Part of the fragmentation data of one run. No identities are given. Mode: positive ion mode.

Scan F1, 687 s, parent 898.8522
mz:
599.4952, 601.5165, 620.7028, 881.7499
abundance:
71, 106, 999, 47

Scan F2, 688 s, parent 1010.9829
mz:
620.7045, 1010.9957
abundance:
999, 210

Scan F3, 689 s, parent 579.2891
mz:
301.1413, 579.2919
abundance:
999, 191

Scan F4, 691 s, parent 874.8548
mz:
184.0730, 575.5023, 575.5778, 577.5183, 601.5179, 603.5345, 603.6073, 689.6429, 857.7548
abundance:
27, 196, 34, 127, 145, 44, 62, 999, 27

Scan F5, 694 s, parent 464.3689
mz:
59.0618, 74.0975, 88.1110, 431.1181, 464.3693
abundance:
12, 462, 30, 17, 999

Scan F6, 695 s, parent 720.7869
mz:
184.0744, 579.5266, 605.5491, 622.4926, 720.7882
abundance:
37, 274, 999, 42, 785

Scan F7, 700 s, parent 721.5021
mz:
59.0625, 62.0608, 356.3895, 397.2678, 451.2201, 580.5450, 601.5040, 605.5453, 606.5406, 606.5665, 661.1786, 685.4596, 721.4948
abundance:
13, 6, 5, 7, 20, 6, 6, 7, 54, 23, 10, 6, 999

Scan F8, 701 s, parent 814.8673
mz:
184.0733, 185.0750, 264.2694, 423.3890, 536.6092, 536.6288, 604.6166, 629.5424, 634.6169, 634.6392, 652.6592, 652.6835, 756.5782, 763.5247, 786.8845, 796.6708, 796.7092, 796.8298, 812.1063, 812.2909, 814.8718
abundance:
106, 15, 8, 10, 6, 7, 6, 14, 11, 21, 24, 8, 7, 12, 6, 36, 17, 6, 6, 6, 999

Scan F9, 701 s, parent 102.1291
mz:
57.0724, 58.0681, 60.0476, 60.0841, 72.0832, 74.0992, 102.1284
abundance:
23, 110, 781, 294, 23, 70, 999

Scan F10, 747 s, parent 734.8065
mz:
184.0728, 244.2636, 272.2956, 282.3162, 286.3082, 300.3257, 310.3480, 312.3622, 328.3572, 356.3970, 370.4025, 412.4536, 454.4985, 496.5435, 538.5878, 580.6475, 609.2629, 619.5526, 646.7321, 717.5964, 732.4622, 734.8082
abundance:
149, 9, 11, 41, 21, 54, 7, 11, 151, 8, 35, 28, 23, 18, 18, 12, 6, 6, 7, 6, 6, 999

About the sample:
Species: Mus musculus
Study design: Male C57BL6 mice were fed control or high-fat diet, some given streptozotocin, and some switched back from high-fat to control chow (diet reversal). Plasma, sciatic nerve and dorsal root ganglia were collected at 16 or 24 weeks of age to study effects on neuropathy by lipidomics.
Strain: C57BL/6
Time: 16 weeks of age
Material: dorsal root ganglia
Treatment: high-fat diet plus streptozotocin
Title: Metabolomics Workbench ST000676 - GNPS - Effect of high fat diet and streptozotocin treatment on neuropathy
